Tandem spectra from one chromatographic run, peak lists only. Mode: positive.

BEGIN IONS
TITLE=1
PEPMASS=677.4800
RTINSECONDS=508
184.0722 7
331.2191 6
350.2589 14
350.7625 9
351.2284 37
353.2680 100
354.2712 7
367.1950 32
368.1978 9
369.2265 6
677.4830 75
END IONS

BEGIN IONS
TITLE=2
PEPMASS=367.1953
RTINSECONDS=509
115.9768 7
209.0475 10
255.0949 5
309.2757 5
311.2947 35
367.1938 100
END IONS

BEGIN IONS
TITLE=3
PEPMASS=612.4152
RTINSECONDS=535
612.4153 100
612.8530 6
END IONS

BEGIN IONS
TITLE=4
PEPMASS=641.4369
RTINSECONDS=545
184.0755 3
641.4357 100
END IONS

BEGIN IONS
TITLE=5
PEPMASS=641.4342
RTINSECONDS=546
184.0726 3
641.4351 100
END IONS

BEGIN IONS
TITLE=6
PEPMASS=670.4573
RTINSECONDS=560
184.0729 22
447.2918 3
667.4077 4
668.4120 4
670.4562 100
END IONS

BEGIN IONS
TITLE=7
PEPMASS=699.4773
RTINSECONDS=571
157.1040 2
184.0729 16
699.4784 100
END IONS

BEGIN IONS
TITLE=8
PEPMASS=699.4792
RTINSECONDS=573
184.0737 25
185.1176 2
311.2990 2
699.4756 100
END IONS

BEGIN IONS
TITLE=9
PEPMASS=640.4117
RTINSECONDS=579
184.0725 3
617.4100 6
617.9053 8
618.4250 4
640.4087 100
END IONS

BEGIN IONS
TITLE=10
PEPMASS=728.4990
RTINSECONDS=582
184.0745 12
339.2931 2
728.4988 100
END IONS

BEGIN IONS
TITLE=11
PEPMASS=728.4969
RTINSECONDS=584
157.1023 2
184.0726 10
339.2950 3
389.2559 2
447.2956 2
621.4205 2
671.4073 1
728.4999 100
END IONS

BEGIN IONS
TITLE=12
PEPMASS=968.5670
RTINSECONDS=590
158.0810 8
176.0920 11
220.0369 10
274.0703 4
695.5046 100
696.5078 49
697.5125 13
914.5349 9
915.5366 5
968.5670 6
END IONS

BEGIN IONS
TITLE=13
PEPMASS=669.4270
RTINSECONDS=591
184.0735 96
252.2691 7
264.2684 66
265.2741 9
282.2791 16
474.4738 6
492.4716 15
622.0312 4
646.9236 5
654.5333 11
667.4061 20
669.4303 100
END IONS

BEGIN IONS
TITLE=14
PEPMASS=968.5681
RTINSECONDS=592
133.1025 4
158.0792 6
176.0935 9
184.0731 7
220.0381 9
305.9824 7
385.2744 5
695.5061 100
696.5082 56
697.5104 14
914.5352 8
915.5348 5
END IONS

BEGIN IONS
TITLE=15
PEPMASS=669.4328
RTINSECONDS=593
184.0734 26
252.2691 14
264.2690 100
265.2713 9
282.2808 14
474.4685 6
492.4785 17
493.4859 6
654.5286 10
655.5281 4
667.4032 6
669.4296 24
END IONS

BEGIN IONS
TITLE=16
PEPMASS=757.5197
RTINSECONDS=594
117.0900 1
157.1013 1
184.0742 16
185.0757 1
264.2675 3
313.1985 1
505.3294 1
514.4636 2
694.5267 5
695.5210 3
696.5281 2
697.5297 2
755.4642 4
757.5208 100
END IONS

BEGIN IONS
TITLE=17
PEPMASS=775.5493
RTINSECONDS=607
59.0521 4
115.0755 5
117.0903 13
157.1023 9
175.1326 13
184.0733 100
186.1244 12
233.1788 6
283.9944 4
331.2112 5
385.2766 4
389.2516 15
447.2969 18
505.3351 13
506.3375 5
563.3763 16
619.4014 4
621.4193 7
633.4866 8
679.4608 9
680.4628 5
737.5062 4
END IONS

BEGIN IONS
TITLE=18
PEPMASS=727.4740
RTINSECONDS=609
184.0719 11
359.2086 2
704.4582 4
704.9730 3
727.4722 100
END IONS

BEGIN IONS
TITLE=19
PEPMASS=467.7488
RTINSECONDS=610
86.0969 23
102.0910 6
105.0688 6
124.9989 26
140.9863 15
143.0000 5
150.9806 6
153.9943 8
154.9957 8
163.0161 34
164.9894 5
166.9995 14
169.0160 12
170.9970 7
174.9902 7
177.0221 10
179.0007 8
181.0219 11
183.0316 6
184.0738 100
185.0128 7
185.0748 8
186.9893 8
189.0091 9
191.0007 13
199.0029 7
203.0119 7
204.9980 5
205.0146 6
209.0086 7
211.0290 6
213.0151 10
217.0251 6
223.0293 9
229.0305 6
382.1605 6
END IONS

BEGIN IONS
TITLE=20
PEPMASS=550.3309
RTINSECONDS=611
86.0995 24
282.2794 75
296.2585 31
299.3056 36
313.2875 35
548.0479 24
550.3314 100
END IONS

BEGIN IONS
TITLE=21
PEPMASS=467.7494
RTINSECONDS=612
86.0949 9
125.0022 20
140.9854 12
142.9952 6
144.9958 9
153.9955 8
155.0001 10
157.0147 6
163.0138 27
164.0189 7
164.9971 7
165.0263 6
166.9989 11
169.0139 12
171.0027 6
174.9915 9
176.9848 6
181.0183 10
184.0730 100
185.0763 10
186.9932 8
189.0036 14
191.0049 11
199.0028 6
201.0002 7
203.0189 6
205.0155 6
207.0305 9
209.0173 6
211.0241 6
215.0180 7
217.0239 8
223.0295 7
227.0159 6
258.0028 7
382.1698 8
END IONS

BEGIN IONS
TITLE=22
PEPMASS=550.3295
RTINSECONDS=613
296.2540 28
550.3299 100
END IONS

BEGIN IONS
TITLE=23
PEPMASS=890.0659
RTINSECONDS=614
184.0734 100
196.0745 15
717.4864 10
718.4911 5
841.4833 7
842.4806 5
878.5716 11
879.5751 7
END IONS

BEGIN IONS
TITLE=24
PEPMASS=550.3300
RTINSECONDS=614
86.0954 25
282.2794 60
296.2539 58
313.2851 38
550.3334 100
END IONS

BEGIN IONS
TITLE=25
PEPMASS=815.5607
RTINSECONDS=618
117.0917 1
184.0730 28
185.0816 1
337.1060 3
385.2769 2
505.3466 2
563.3727 1
673.5081 2
674.5291 2
679.4504 1
815.5609 100
END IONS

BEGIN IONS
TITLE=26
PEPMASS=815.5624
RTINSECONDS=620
101.0062 1
184.0739 19
186.1238 1
337.1014 1
385.2775 1
387.2951 1
447.2920 2
505.3376 1
621.4143 1
673.5202 5
674.5302 3
675.5333 1
679.4554 1
737.5016 2
795.5417 1
815.5633 100
END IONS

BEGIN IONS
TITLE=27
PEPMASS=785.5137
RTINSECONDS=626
184.0737 35
185.0787 4
417.2469 2
475.2887 2
533.3304 1
591.3760 2
647.5086 11
648.5145 2
725.4547 4
762.5230 3
763.0081 4
763.5220 1
785.5145 100
END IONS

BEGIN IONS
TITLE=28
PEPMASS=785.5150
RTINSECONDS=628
87.0438 1
145.0873 2
184.0737 16
229.1456 1
264.2654 3
265.2715 1
417.2475 2
475.2794 2
533.3274 2
591.3782 1
647.5028 2
648.5051 2
649.4112 2
707.4594 1
722.5594 6
723.5593 4
724.5669 1
725.4519 2
762.5087 3
763.0251 2
763.5178 2
765.5049 1
782.5560 1
783.4796 1
785.5148 100
END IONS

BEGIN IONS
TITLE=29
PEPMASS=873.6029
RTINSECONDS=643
184.0728 63
873.6025 100
END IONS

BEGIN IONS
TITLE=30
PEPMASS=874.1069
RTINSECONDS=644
184.0729 71
872.5903 7
874.1042 100
END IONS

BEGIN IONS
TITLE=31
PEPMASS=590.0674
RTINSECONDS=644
389.2563 4
505.3360 3
532.4754 3
587.5470 7
588.5378 3
590.0646 100
END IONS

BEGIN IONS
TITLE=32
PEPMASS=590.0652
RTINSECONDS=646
290.2565 5
310.3137 3
505.3329 3
587.5489 9
590.0690 100
END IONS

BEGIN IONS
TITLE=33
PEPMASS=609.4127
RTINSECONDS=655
308.2937 4
472.3839 4
607.5345 8
609.4139 100
END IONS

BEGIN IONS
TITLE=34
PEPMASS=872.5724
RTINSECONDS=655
157.1215 2
184.0744 12
200.1280 1
206.1377 1
533.3406 2
647.4101 1
649.4122 1
707.4623 2
765.5087 1
823.5406 1
824.5487 1
870.0977 2
870.5989 1
872.5764 100
END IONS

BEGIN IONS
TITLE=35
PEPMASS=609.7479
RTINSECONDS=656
280.2617 4
282.2767 3
311.3190 2
496.3272 2
607.5271 3
609.7482 100
END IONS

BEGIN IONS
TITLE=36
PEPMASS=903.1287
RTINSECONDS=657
146.9801 1
175.1358 1
186.1212 1
208.0001 2
447.2898 1
505.3385 1
563.3727 2
621.4162 2
679.4620 3
717.4948 3
719.5079 2
720.5076 1
735.4979 6
736.5012 2
737.4952 2
795.5472 1
843.4970 1
844.4913 1
853.5878 1
873.0782 2
900.5429 2
901.6031 6
903.1253 100
END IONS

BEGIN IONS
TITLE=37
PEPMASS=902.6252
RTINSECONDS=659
117.0909 2
157.1007 1
175.1377 1
186.1249 1
207.9987 1
215.1435 1
233.1662 1
389.2502 1
447.2865 1
505.3266 1
563.3822 1
621.4226 1
717.4798 1
719.5020 1
737.5044 2
843.4934 1
900.5391 1
902.6235 100
END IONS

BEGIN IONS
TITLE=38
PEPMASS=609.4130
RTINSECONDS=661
232.1138 3
280.2625 3
447.2982 4
505.3324 4
609.4112 100
END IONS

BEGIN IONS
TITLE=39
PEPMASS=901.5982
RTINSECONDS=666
146.9815 1
157.1240 1
175.1334 1
200.1189 2
203.1305 1
206.1399 1
417.2473 1
475.2874 2
533.3284 2
591.3692 2
649.4161 1
707.4565 1
717.4921 1
765.5046 1
823.5368 1
843.4913 1
878.5904 1
879.0983 1
881.5773 1
899.1304 2
899.6238 2
900.0975 1
901.5990 100
END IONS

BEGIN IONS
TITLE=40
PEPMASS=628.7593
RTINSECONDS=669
186.1219 1
313.2123 1
585.5281 2
625.2906 3
626.4109 2
628.7612 100
END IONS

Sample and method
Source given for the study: food metagenome
Instrument: maXis
Setting: solid material, frozen
Material: Smelt_raw
Method: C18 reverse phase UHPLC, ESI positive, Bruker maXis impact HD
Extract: ethanol-water (19:1)
Dataset: GFOP - Food - Beverage - Data set 1
